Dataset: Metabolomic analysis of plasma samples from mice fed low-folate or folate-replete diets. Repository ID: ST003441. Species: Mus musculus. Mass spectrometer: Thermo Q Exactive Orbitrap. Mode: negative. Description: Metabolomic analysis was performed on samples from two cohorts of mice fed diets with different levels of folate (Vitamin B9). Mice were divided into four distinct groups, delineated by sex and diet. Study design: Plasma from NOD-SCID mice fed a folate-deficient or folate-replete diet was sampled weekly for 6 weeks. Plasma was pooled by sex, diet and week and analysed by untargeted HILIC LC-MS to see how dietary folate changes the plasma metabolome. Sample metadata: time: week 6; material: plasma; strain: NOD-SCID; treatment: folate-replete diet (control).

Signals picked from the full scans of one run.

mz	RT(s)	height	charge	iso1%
158.083	262	5.3e4	-	-
292.892	262	3.3e4	-	-
200.003	263	1.6e5	-	-
419.114	263	4.2e4	-	-
298.914	264	1.2e5	-	-
358.881	264	6.6e4	-	-
320.896	264	5.6e4	-	-
380.906	264	4.1e4	-	-
342.168	264	3.9e4	-	-
387.142	265	1.9e5	-	-
94.983	265	7.8e4	-	-
197.155	265	5.5e4	-	-
276.932	267	1.1e5	-	-
219.172	267	3.3e4	-	-
215.104	268	2.5e5	1	10
86.025	268	3.7e4	-	-
273.081	269	5.3e4	-	-
275.936	269	3.6e4	-	-
94.984	269	3.3e4	-	-
151.007	270	5.1e4	-	-
162.961	271	3.6e4	-	-
293.117	272	5.6e4	-	-
221.094	272	4.2e4	-	-
219.088	274	5.6e4	-	-
338.137	275	6.3e4	-	-
322.078	275	4.2e4	-	-
185.013	276	1.1e5	-	-
122.025	276	3.4e4	-	-
202.073	277	1.0e5	-	-
195.034	277	5.6e4	-	-
371.145	277	5.1e4	-	-
348.043	278	3.0e5	1	13
256.156	278	1.2e5	-	-
385.166	278	3.5e4	-	-
174.078	280	4.0e5	1	9
164.058	280	4.5e4	-	-
149.046	281	3.5e4	-	-
150.018	281	3.4e4	-	-
125.900	282	1.2e5	-	-
223.076	282	5.2e4	-	-
116.960	282	3.7e4	-	-
166.047	282	3.3e4	-	-
221.031	284	1.1e5	-	-
99.009	284	6.0e4	-	-
110.036	284	5.6e4	-	-
392.069	284	4.2e4	-	-
400.055	286	7.8e4	-	-
219.171	286	4.2e4	-	-
286.141	286	3.8e4	-	-
117.020	287	1.6e5	-	-
129.020	287	9.6e4	-	-
174.056	287	4.6e4	-	-
114.020	288	6.0e4	-	-
73.030	289	2.0e5	-	-
125.900	290	1.3e5	-	-
188.057	290	4.5e4	-	-
418.148	290	3.6e4	-	-
147.067	293	1.9e5	-	-
465.101	293	4.7e4	-	-
117.056	294	9.7e4	-	-
164.003	295	4.5e4	-	-
88.041	296	5.3e4	-	-
227.129	296	3.5e4	-	-
336.131	296	3.4e4	-	-
339.157	297	5.8e4	-	-
339.040	297	5.4e4	-	-
281.151	297	3.8e4	-	-
296.101	297	3.7e4	-	-
537.246	297	3.6e4	-	-
413.169	297	3.5e4	-	-
495.118	299	1.5e5	-	-
204.064	299	9.1e4	-	-
281.037	299	8.3e4	-	-
293.079	299	4.5e4	-	-
425.014	300	1.9e5	1	19
84.951	300	1.5e5	-	-
424.018	300	6.5e4	-	-
655.196	300	6.5e4	-	-
481.195	300	5.0e4	-	-
165.069	300	4.9e4	-	-
502.992	300	4.9e4	-	-
417.166	300	3.4e4	-	-
82.954	301	4.1e5	-	-
327.024	301	3.5e5	1	10
306.059	301	1.5e5	-	-
189.004	301	4.7e4	-	-
90.954	301	3.7e4	-	-
258.062	301	3.5e4	-	-
418.169	302	4.0e5	1	11
156.076	302	2.8e5	-	-
265.045	302	1.5e5	-	-
361.161	302	1.4e5	-	-
109.041	302	8.9e4	-	-
352.137	302	3.5e4	-	-
338.038	303	4.2e5	-	-
410.088	303	2.1e5	-	-
433.107	303	1.1e5	-	-
164.065	303	1.1e5	-	-
174.092	303	5.8e4	-	-
383.078	303	5.6e4	-	-
214.092	303	4.7e4	-	-
144.067	303	4.2e4	-	-
432.110	303	3.9e4	-	-
371.188	303	3.9e4	-	-
709.378	303	3.7e4	-	-
305.037	303	3.5e4	-	-
279.039	305	2.7e5	1	9
130.051	305	1.4e5	-	-
454.151	305	5.8e4	-	-
181.043	305	4.6e4	-	-
585.090	305	4.2e4	-	-
392.139	305	4.0e4	-	-
167.018	305	3.8e4	-	-
351.134	306	1.6e5	-	-
410.159	306	1.0e5	-	-
164.078	306	7.0e4	-	-
375.160	306	6.1e4	-	-
134.038	306	4.3e4	-	-
385.188	306	4.0e4	-	-
175.025	307	9.1e4	-	-
190.073	307	6.8e4	-	-
414.097	307	6.6e4	-	-
420.185	307	6.4e4	-	-
174.041	307	5.3e4	-	-
119.050	307	5.2e4	-	-
264.001	307	5.1e4	-	-
185.869	307	3.9e4	-	-
210.045	307	3.8e4	-	-
163.041	308	2.2e5	-	-
133.051	308	9.8e4	-	-
203.033	308	5.7e4	-	-
931.951	308	3.6e4	-	-
135.045	309	2.8e5	-	-
348.065	309	2.1e5	-	-
363.003	309	8.0e4	-	-
427.138	309	5.6e4	-	-
84.009	309	5.5e4	-	-
427.030	309	3.4e4	-	-
267.060	310	5.4e4	-	-
198.025	312	7.9e4	-	-
355.017	314	1.8e5	1	17
381.013	314	4.0e4	-	-
142.051	315	1.4e5	-	-
326.125	315	1.0e5	-	-
135.067	316	4.6e4	-	-
336.153	316	4.0e4	-	-
619.805	316	3.8e4	-	-
297.918	318	3.3e4	-	-
269.067	319	2.6e5	1	15
571.302	320	6.7e4	-	-
123.045	320	4.6e4	-	-
91.040	321	3.6e5	-	-
117.037	321	9.2e4	-	-
110.036	321	3.9e4	-	-
226.084	322	1.4e5	-	-
215.129	322	3.9e4	-	-
220.977	324	1.6e5	-	-
343.065	324	4.3e4	-	-
90.954	324	3.5e4	-	-
110.025	325	6.1e4	-	-
467.142	325	4.0e4	-	-
140.978	325	3.3e4	-	-
263.023	326	1.8e5	-	-
244.119	326	6.1e4	-	-
150.023	327	3.7e4	-	-
253.120	328	1.6e5	-	-
411.091	328	6.0e4	-	-
219.171	328	3.5e4	-	-
156.031	328	3.3e4	-	-
114.936	329	3.6e5	-	-
205.072	329	5.6e4	-	-
128.997	332	1.8e5	-	-
309.120	332	5.9e4	-	-
130.081	333	7.5e4	-	-
427.119	334	1.1e5	-	-
180.034	334	1.1e5	-	-
284.126	334	1.1e5	-	-
265.148	334	1.1e5	-	-
130.051	334	6.0e4	-	-
89.001	334	5.4e4	-	-
833.523	334	4.0e4	-	-
342.169	334	3.6e4	-	-
94.984	334	3.4e4	-	-
103.015	335	2.9e5	-	-
317.052	335	2.4e5	1	15
428.289	335	6.1e4	-	-
299.158	335	5.6e4	-	-
199.073	335	4.6e4	-	-
466.309	335	4.4e4	-	-
185.046	335	3.4e4	-	-
223.799	337	3.9e5	-	-
125.900	337	2.2e5	-	-
827.076	337	2.0e5	-	-
857.525	337	1.2e5	1	55
144.046	337	8.7e4	-	-
116.035	337	6.3e4	-	-
282.110	337	6.0e4	-	-
292.768	337	5.4e4	-	-
229.072	337	3.8e4	-	-
221.801	338	2.9e5	-	-
212.835	338	2.8e5	-	-
89.046	338	2.0e5	-	-
168.050	338	1.9e5	-	-
887.565	338	1.5e5	-	-
827.408	338	8.0e4	-	-
861.556	338	6.6e4	-	-
325.185	338	6.6e4	-	-
205.868	338	6.5e4	-	-
269.104	338	5.6e4	-	-
224.093	338	5.2e4	-	-
138.860	338	3.8e4	-	-
130.082	339	2.3e5	-	-
225.796	339	2.2e5	-	-
192.002	339	1.6e5	-	-
190.051	339	1.1e5	-	-
211.009	339	8.9e4	-	-
258.079	339	8.4e4	-	-
390.159	339	7.0e4	-	-
172.098	339	6.8e4	-	-
146.061	339	5.0e4	-	-
491.992	339	4.7e4	-	-
188.061	339	4.0e4	-	-
248.151	339	3.7e4	-	-
199.062	339	3.5e4	-	-
214.833	340	3.5e5	-	-
292.141	340	2.5e5	-	-
116.935	340	2.0e5	-	-
189.058	340	1.5e5	-	-
89.018	340	1.1e5	-	-
207.078	340	9.4e4	-	-
130.128	340	7.4e4	-	-
324.094	340	6.6e4	-	-
381.044	340	5.6e4	-	-
342.136	340	5.4e4	-	-
227.794	340	5.3e4	-	-
89.041	340	4.6e4	-	-
162.023	340	3.6e4	-	-
336.899	341	2.9e5	-	-
289.986	341	2.1e5	1	25
187.048	341	1.3e5	-	-
237.006	341	9.7e4	-	-
335.903	341	9.7e4	-	-
260.083	341	8.0e4	-	-
419.012	341	7.7e4	-	-
231.069	341	7.1e4	-	-
292.892	341	5.0e4	-	-
396.866	341	4.8e4	-	-
90.954	341	4.7e4	-	-
74.025	341	4.3e4	-	-
411.999	341	4.1e4	-	-
236.009	341	3.9e4	-	-
283.164	342	2.1e5	-	-
298.990	342	1.6e5	-	-
131.085	342	1.3e5	-	-
349.954	342	1.2e5	-	-
226.969	342	1.1e5	-	-
444.942	342	1.0e5	-	-
290.182	342	8.0e4	-	-
208.935	342	7.5e4	-	-
170.080	342	7.4e4	-	-
338.896	342	6.1e4	-	-
134.973	342	5.0e4	-	-
155.083	342	4.3e4	-	-
260.918	342	4.1e4	-	-
194.119	342	4.1e4	-	-
152.072	342	3.7e4	-	-
272.973	344	3.3e5	-	-
136.101	344	2.8e5	-	-
216.831	344	1.5e5	-	-
365.968	344	1.2e5	-	-
619.052	344	1.0e5	-	-
328.156	344	5.5e4	-	-
130.931	344	5.3e4	-	-
304.053	345	3.8e5	-	-
130.093	345	2.2e5	-	-
173.958	345	1.1e5	-	-
426.931	345	1.1e5	-	-
337.899	345	1.0e5	-	-
381.204	345	9.4e4	-	-
174.041	345	9.0e4	-	-
174.955	345	7.8e4	-	-
341.176	345	7.4e4	-	-
619.303	345	7.0e4	-	-
235.122	345	5.8e4	-	-
239.093	345	5.1e4	-	-
167.054	345	5.1e4	-	-
95.025	345	4.7e4	-	-
111.045	345	4.5e4	-	-
232.925	346	3.1e5	-	-
125.900	346	2.4e5	-	-
347.957	346	2.3e5	-	-
619.553	346	1.5e5	-	-
231.049	346	1.3e5	-	-
330.943	346	1.1e5	-	-
350.950	346	1.1e5	-	-
280.903	346	8.6e4	-	-
194.940	346	6.0e4	-	-
311.070	346	5.7e4	-	-
193.998	346	5.6e4	-	-
261.150	346	5.4e4	-	-
285.800	346	4.9e4	-	-
239.112	346	4.0e4	-	-
261.079	347	3.1e5	-	-
114.024	347	1.9e5	-	-
71.014	347	1.5e5	-	-
290.983	347	1.2e5	-	-
223.040	347	1.0e5	-	-
193.072	347	9.9e4	-	-
233.084	347	8.1e4	-	-
227.093	347	8.0e4	-	-
177.958	347	7.1e4	-	-
230.053	347	6.7e4	-	-
301.057	347	6.5e4	-	-
203.869	347	6.3e4	-	-
259.921	347	6.0e4	-	-
125.061	347	4.4e4	-	-
89.034	348	1.5e5	-	-
89.016	348	9.9e4	-	-
162.961	348	7.2e4	-	-
79.957	348	7.0e4	-	-
89.011	348	6.6e4	-	-
155.947	348	6.2e4	-	-
873.611	348	5.6e4	-	-
262.990	348	5.6e4	-	-
91.789	348	4.2e4	-	-
116.960	348	4.1e4	-	-
223.010	348	3.6e4	-	-
89.029	349	2.5e5	-	-
235.083	349	2.2e5	-	-
243.124	349	1.1e5	-	-
257.925	349	1.0e5	-	-
133.032	349	7.8e4	-	-
187.055	349	6.0e4	-	-
671.468	349	4.1e4	-	-
156.944	349	4.0e4	-	-
371.067	349	3.8e4	-	-
826.742	350	3.7e5	-	-
200.062	350	2.0e5	-	-
146.046	350	1.0e5	-	-
205.868	350	7.1e4	-	-
368.012	350	6.9e4	-	-
187.072	350	6.9e4	-	-
197.958	350	6.7e4	-	-
89.003	352	2.7e5	-	-
320.896	352	6.3e4	-	-
227.794	352	4.2e4	-	-
883.540	352	3.9e4	-	-
241.145	352	3.5e4	-	-
152.044	352	3.5e4	-	-
204.914	352	3.3e4	-	-
73.030	353	2.0e5	-	-
89.048	353	1.9e5	-	-
187.061	353	6.3e4	-	-
699.500	353	5.6e4	-	-
396.866	353	4.5e4	-	-
185.869	353	4.4e4	-	-
110.025	353	4.2e4	-	-
861.556	353	3.7e4	-	-
282.110	353	3.5e4	-	-
91.752	353	3.4e4	-	-
249.150	354	7.4e4	-	-
153.092	354	4.4e4	-	-
122.033	354	3.3e4	-	-
107.050	355	8.0e4	-	-
377.143	355	5.6e4	-	-
269.126	355	4.6e4	-	-
270.102	355	3.8e4	-	-
444.200	356	6.3e4	-	-
763.567	356	6.1e4	-	-
216.028	356	3.3e4	-	-
161.885	357	6.7e4	-	-
247.064	357	5.0e4	-	-
94.982	359	8.3e4	-	-
150.921	359	6.6e4	-	-
251.032	359	3.9e4	-	-
339.928	359	3.6e4	-	-
146.966	360	2.2e5	-	-
159.887	360	1.1e5	-	-
273.077	360	1.0e5	-	-
152.920	361	3.9e4	-	-
213.187	361	3.5e4	-	-
235.954	362	2.2e5	-	-
215.065	362	6.5e4	-	-
313.932	363	1.7e5	1	19
248.060	363	7.8e4	-	-
201.052	363	4.5e4	-	-
263.078	366	9.6e4	-	-
200.174	366	3.5e4	-	-
330.070	367	9.8e4	-	-
430.092	367	6.3e4	-	-
166.062	367	5.8e4	-	-
347.147	367	5.1e4	-	-
420.151	367	3.3e4	-	-
130.093	368	1.2e5	-	-
122.073	368	7.2e4	-	-
368.012	368	5.4e4	-	-
130.126	368	5.1e4	-	-
334.028	368	4.7e4	-	-
130.096	368	4.4e4	-	-
849.609	368	4.1e4	-	-
